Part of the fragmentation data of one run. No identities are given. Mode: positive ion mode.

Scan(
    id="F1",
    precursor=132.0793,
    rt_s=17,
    m_z=[87.0565,87.0826,90.0580,105.0065,114.0702,123.0179,132.0788],
    intensity=[14,10,100,3,4,9,94]
)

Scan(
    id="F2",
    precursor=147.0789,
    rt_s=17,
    m_z=[84.0473,84.0836,86.9952,102.0567,123.0150,128.0189,130.0508,130.0930],
    intensity=[100,40,5,3,3,3,19,4]
)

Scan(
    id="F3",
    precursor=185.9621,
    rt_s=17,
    m_z=[81.0357,84.9621,85.0625,97.0668,100.9898,102.0263,104.1097,115.0867,118.0185,119.9517,133.9900,138.9644,139.9929,143.0432,156.9812,167.0077,169.1008,174.9644,174.9884,175.9757,175.9952,176.9878,182.9998],
    intensity=[12,11,11,11,9,14,11,10,11,10,15,10,9,8,29,11,8,9,100,9,7,22,7]
)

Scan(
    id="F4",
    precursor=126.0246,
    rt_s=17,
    m_z=[84.9623,86.9948,100.0281,101.0304,102.0222,102.9730,104.8631,105.0043,108.0090,108.0463,109.0814,112.9931,118.0383,120.0318,120.9765,121.0376,123.0144,126.0236],
    intensity=[100,9,7,8,14,37,7,36,8,7,9,7,14,9,12,17,10,32]
)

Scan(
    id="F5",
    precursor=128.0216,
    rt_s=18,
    m_z=[80.9794,82.0157,84.0470,84.0865,86.9960,88.0033,96.9932,97.9908,100.0291,101.0291,102.9708,105.0059,106.0085,106.9988,110.0098,110.0783,112.1009,118.0374,119.0383,120.0330,123.0178,123.0680,124.0188,125.0158,128.0220],
    intensity=[7,4,9,8,64,7,16,6,4,11,6,100,5,10,5,4,13,34,11,9,66,5,17,6,9]
)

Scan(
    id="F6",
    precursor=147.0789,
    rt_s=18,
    m_z=[84.0470,84.0834,85.0506,105.0071,130.0530],
    intensity=[100,30,4,6,20]
)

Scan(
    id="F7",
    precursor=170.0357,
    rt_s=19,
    m_z=[79.9676,84.9377,84.9664,86.9582,86.9948,88.9547,96.0484,100.0288,104.1076,104.9775,105.0472,105.9978,110.0579,118.9227,121.0367,124.0786,128.0233,130.0143,134.0625,135.0672,136.9308,137.0439,140.9643,140.9820,150.9527,151.0389,152.0747,162.9930],
    intensity=[10,8,12,8,8,7,7,7,9,9,9,9,8,8,8,30,18,9,100,11,7,32,8,8,13,10,13,7]
)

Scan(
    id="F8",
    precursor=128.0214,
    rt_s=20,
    m_z=[82.0184,83.0093,83.0639,84.0466,84.9591,86.9956,96.9909,100.0287,105.0060,106.0074,110.0134,111.0150,113.1074,115.0003,118.0367,119.0387,123.0171,124.0172,128.0231],
    intensity=[14,4,4,16,4,59,10,25,100,5,7,7,4,4,42,16,98,10,21]
)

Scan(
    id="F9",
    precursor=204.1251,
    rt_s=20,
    m_z=[84.0856,84.9620,85.0308,86.0373,131.0198,138.9660,144.1059,145.0539,151.0461,156.9763,174.9882,179.9948,184.0125,184.9736,185.0314,204.1257],
    intensity=[4,7,100,5,4,10,6,6,4,7,15,4,9,3,4,20]
)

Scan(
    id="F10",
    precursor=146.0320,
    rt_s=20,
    m_z=[84.0468,84.0815,85.0318,85.9704,86.9925,102.0548,105.0077,110.0071,118.0444,130.0533,130.0843],
    intensity=[100,15,5,4,5,4,10,3,4,28,5]
)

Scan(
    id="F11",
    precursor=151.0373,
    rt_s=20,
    m_z=[82.0163,84.0489,85.0326,86.9956,88.9678,96.9913,97.0092,100.0269,105.0057,106.0037,106.0656,107.0042,107.9628,110.0099,118.0368,119.0431,120.0411,122.0216,122.0434,123.0165,124.0222,124.9960,125.0116,128.0209,129.0057,132.9957,140.9712,146.0341],
    intensity=[49,5,4,68,5,23,6,61,100,10,6,5,7,25,43,5,8,4,4,49,12,5,7,49,5,5,4,15]
)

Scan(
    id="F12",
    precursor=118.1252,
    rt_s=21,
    m_z=[75.1052,76.9341,88.0776,100.1128,105.0042,118.1256],
    intensity=[11,10,8,32,10,100]
)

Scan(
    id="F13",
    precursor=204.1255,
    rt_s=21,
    m_z=[84.0844,85.0310,95.0280,95.0506,97.0640,102.9723,103.0257,109.1063,118.9229,119.0212,121.0323,130.0513,132.9584,133.0336,138.9408,138.9676,142.9911,148.9664,156.9766,158.9873,163.9710,174.9876,179.9922,180.0264,184.0127,199.0044,199.9910,204.1227],
    intensity=[12,100,6,5,5,5,4,5,4,4,5,4,4,4,5,12,4,4,12,5,6,40,7,5,8,5,6,16]
)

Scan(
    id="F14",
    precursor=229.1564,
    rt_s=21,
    m_z=[96.0823,97.0276,97.0892,98.0636,110.0694,110.9756,112.0603,115.0580,116.0385,121.0979,124.0758,137.0472,142.0876,150.1025,151.0030,152.0323,153.0367,162.9933,166.0041,170.0867,172.9554,174.9874,175.9928,176.9821,184.0139,190.9594,201.0015,229.1580],
    intensity=[8,7,7,8,10,7,8,6,6,6,6,8,16,6,9,8,6,9,8,7,10,12,10,23,23,11,10,100]
)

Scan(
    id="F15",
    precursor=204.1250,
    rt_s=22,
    m_z=[77.0084,85.0312,86.0344,86.9992,87.0452,103.0268,106.0054,109.0751,111.0458,113.0139,124.9693,129.0745,131.0215,132.9665,138.9678,144.1063,145.1774,148.9773,156.9808,165.9863,172.0707,172.9626,174.9900,175.9915,176.9783,177.0439,190.9660,204.1239],
    intensity=[5,100,12,5,4,4,4,5,4,3,8,4,5,5,7,6,8,4,10,5,5,4,20,6,7,7,4,21]
)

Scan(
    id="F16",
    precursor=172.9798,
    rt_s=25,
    m_z=[83.0737,84.9626,86.0633,88.9563,98.9887,102.9690,103.9269,105.0091,106.0278,108.9631,113.0095,114.9708,118.9411,119.9542,123.9469,126.9633,128.0174,130.0890,143.0069,147.0607,154.9402],
    intensity=[6,100,9,8,10,6,5,11,8,7,7,8,3,7,8,10,6,9,9,5,8]
)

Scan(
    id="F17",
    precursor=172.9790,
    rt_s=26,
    m_z=[84.0846,84.9621,90.9499,97.0251,101.9419,102.9422,102.9706,104.9689,115.9810,120.9846,123.0161,125.9968,128.9463,129.9905,131.9808,136.9530,138.9953,144.0150,146.9666,153.9587,155.0329],
    intensity=[11,100,7,7,5,9,18,6,6,17,6,10,10,13,7,7,6,7,19,6,8]
)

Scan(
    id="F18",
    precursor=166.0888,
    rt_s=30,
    m_z=[84.9624,93.0730,97.0159,103.0566,105.0475,114.9549,115.0570,120.0835,120.9854,121.0875,123.0513,128.0640,137.9610,150.0915,157.0009,163.0313,166.0855],
    intensity=[61,7,9,39,14,6,8,100,10,15,8,7,6,7,7,7,5]
)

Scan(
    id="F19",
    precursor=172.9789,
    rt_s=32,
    m_z=[84.9624,91.1166,97.9697,99.0064,102.9746,103.0522,110.1100,113.9655,120.9832,122.0195,124.9630,125.9626,131.9706,132.0083,137.9281,138.9901,148.1138,154.9442,154.9642,154.9864],
    intensity=[100,5,9,14,19,9,8,6,15,6,5,9,7,9,9,11,4,8,6,7]
)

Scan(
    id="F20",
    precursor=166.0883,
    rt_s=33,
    m_z=[79.0542,83.9809,84.9645,95.0520,102.9726,103.0566,105.0476,120.0828,120.9832,121.0666,121.0853,124.0878,130.9838,147.9827],
    intensity=[4,6,33,4,13,16,3,100,15,6,5,5,6,6]
)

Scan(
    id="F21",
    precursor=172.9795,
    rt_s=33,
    m_z=[75.0293,84.9622,90.9508,102.9722,103.9555,105.9360,115.9880,116.9505,120.0395,120.9880,138.9942,143.9807,150.9751,154.9960],
    intensity=[10,100,10,16,7,5,8,6,4,6,13,9,4,8]
)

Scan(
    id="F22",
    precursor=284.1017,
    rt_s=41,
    m_z=[79.0429,82.0411,82.9501,83.0879,84.9631,86.1008,95.0269,110.0379,112.1139,112.9234,120.9828,125.1014,128.0467,135.0326,136.0366,139.0055,152.0589,153.0426,155.0394,157.0985,162.9933,163.1214,166.0188,171.9213,193.0083,198.1144,224.1423,230.9802],
    intensity=[14,10,12,16,7,8,14,5,10,12,11,11,7,17,8,10,100,13,7,8,14,10,16,10,9,12,10,12]
)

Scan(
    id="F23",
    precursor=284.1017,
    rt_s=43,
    m_z=[79.0196,83.0519,91.0584,95.0889,97.1049,109.0501,110.0361,115.0592,128.0382,130.9461,134.0500,134.9278,135.0345,136.9331,148.0699,150.0391,152.0587,153.0404,178.9071,183.1186,185.0777,196.9696,197.9678,200.9233,223.1332,228.9114,232.9586,274.9793],
    intensity=[5,7,5,8,6,7,21,10,4,7,9,9,17,5,5,7,100,22,4,3,5,7,9,7,8,8,4,5]
)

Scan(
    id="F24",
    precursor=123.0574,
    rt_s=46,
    m_z=[80.0503,95.0619,96.0478,105.0458,123.0584],
    intensity=[50,9,29,7,100]
)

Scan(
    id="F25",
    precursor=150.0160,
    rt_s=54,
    m_z=[84.0480,84.9637,86.9898,95.9866,99.0059,105.0039,118.0379,122.0185,125.9619,127.0013,127.9794,140.0329,145.0116,150.0127],
    intensity=[16,100,12,6,31,14,14,9,14,8,20,10,10,11]
)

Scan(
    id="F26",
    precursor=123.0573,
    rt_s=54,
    m_z=[78.0365,80.0517,95.0641,96.0485,123.0579],
    intensity=[22,100,8,19,95]
)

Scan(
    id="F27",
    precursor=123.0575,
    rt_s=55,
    m_z=[80.0503,81.0540,96.0452,123.0587],
    intensity=[46,8,14,100]
)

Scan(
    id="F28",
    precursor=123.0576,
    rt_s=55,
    m_z=[80.0518,81.0560,96.0468,123.0559],
    intensity=[100,5,38,98]
)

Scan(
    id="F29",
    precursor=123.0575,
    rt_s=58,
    m_z=[78.0394,80.0522,95.0496,96.0483,96.0725,123.0572],
    intensity=[13,100,7,21,4,67]
)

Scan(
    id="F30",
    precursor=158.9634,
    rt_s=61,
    m_z=[78.9991,90.9530,91.0557,97.0099,100.9430,106.9916,108.9598,119.0296,133.0736,135.1620],
    intensity=[66,14,14,100,26,14,11,13,12,5]
)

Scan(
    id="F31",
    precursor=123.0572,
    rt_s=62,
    m_z=[78.0346,79.0016,80.0531,84.9631,88.9531,96.0441,123.0589],
    intensity=[5,10,100,7,6,18,74]
)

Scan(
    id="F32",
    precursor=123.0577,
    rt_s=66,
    m_z=[78.0391,80.0520,81.0529,106.0357,123.0575],
    intensity=[15,84,3,7,100]
)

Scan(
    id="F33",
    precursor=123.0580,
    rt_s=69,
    m_z=[78.0349,80.0530,96.0462,123.0585],
    intensity=[14,100,10,88]
)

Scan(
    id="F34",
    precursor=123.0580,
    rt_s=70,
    m_z=[79.0580,80.0518,80.9928,96.0460,97.0503,106.0306,123.0570],
    intensity=[3,72,5,22,6,5,100]
)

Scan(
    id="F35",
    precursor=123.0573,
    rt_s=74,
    m_z=[78.0381,80.0519,96.0477,98.9909,106.0322,123.0584],
    intensity=[21,68,33,3,7,100]
)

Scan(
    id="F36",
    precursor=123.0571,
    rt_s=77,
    m_z=[78.0389,80.0538,81.0558,91.0582,96.0461,106.0306,123.0584],
    intensity=[12,54,7,5,12,3,100]
)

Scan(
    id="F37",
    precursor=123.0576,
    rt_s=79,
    m_z=[78.0355,80.0523,96.0471,106.0281,123.0583],
    intensity=[12,72,39,5,100]
)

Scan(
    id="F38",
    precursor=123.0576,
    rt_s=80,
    m_z=[78.9989,80.0529,96.0454,106.0313,123.0575],
    intensity=[10,80,17,7,100]
)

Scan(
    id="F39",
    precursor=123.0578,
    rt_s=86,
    m_z=[78.0366,80.0518,96.0384,123.0578],
    intensity=[15,88,7,100]
)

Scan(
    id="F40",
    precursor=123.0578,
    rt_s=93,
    m_z=[79.0405,80.0538,96.0488,105.0469,123.0582],
    intensity=[6,69,7,7,100]
)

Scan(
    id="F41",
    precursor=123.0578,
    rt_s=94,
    m_z=[79.0595,80.0523,96.0474,106.0305,123.0566],
    intensity=[5,49,13,17,100]
)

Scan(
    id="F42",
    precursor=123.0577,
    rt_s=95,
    m_z=[78.0383,80.0512,81.0576,95.0520,96.0485,123.0587],
    intensity=[15,78,7,6,50,100]
)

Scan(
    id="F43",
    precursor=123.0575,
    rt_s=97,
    m_z=[78.0355,80.0530,96.0471,97.0077,123.0581],
    intensity=[6,100,28,8,75]
)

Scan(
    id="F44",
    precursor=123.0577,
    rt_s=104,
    m_z=[78.0369,80.0527,80.9921,96.0478,123.0589],
    intensity=[11,49,5,20,100]
)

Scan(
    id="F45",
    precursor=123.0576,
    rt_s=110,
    m_z=[79.0588,80.0532,96.0469,123.0574],
    intensity=[15,48,15,100]
)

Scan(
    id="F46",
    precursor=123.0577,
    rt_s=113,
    m_z=[79.0456,80.0542,96.0441,105.0451,123.0582],
    intensity=[8,68,12,12,100]
)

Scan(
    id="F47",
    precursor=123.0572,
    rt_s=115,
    m_z=[78.0318,78.9996,79.0570,80.0523,95.0542,96.0497,97.0139,105.0482,106.0298,123.0591],
    intensity=[6,6,6,100,5,8,6,6,6,90]
)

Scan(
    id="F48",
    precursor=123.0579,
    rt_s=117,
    m_z=[80.0517,96.0489,97.0122,123.0585],
    intensity=[57,24,5,100]
)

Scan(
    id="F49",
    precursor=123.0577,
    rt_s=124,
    m_z=[80.0516,95.0536,96.0465,123.0568],
    intensity=[50,6,45,100]
)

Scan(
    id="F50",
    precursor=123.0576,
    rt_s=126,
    m_z=[78.0369,80.0525,96.0481,99.0077,123.0582],
    intensity=[4,87,18,6,100]
)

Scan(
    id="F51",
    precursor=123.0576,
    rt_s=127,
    m_z=[78.0360,80.0524,98.9918,123.0589],
    intensity=[29,61,6,100]
)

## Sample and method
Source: Mus musculus
MS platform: maXis
Material: heart tissue
Health: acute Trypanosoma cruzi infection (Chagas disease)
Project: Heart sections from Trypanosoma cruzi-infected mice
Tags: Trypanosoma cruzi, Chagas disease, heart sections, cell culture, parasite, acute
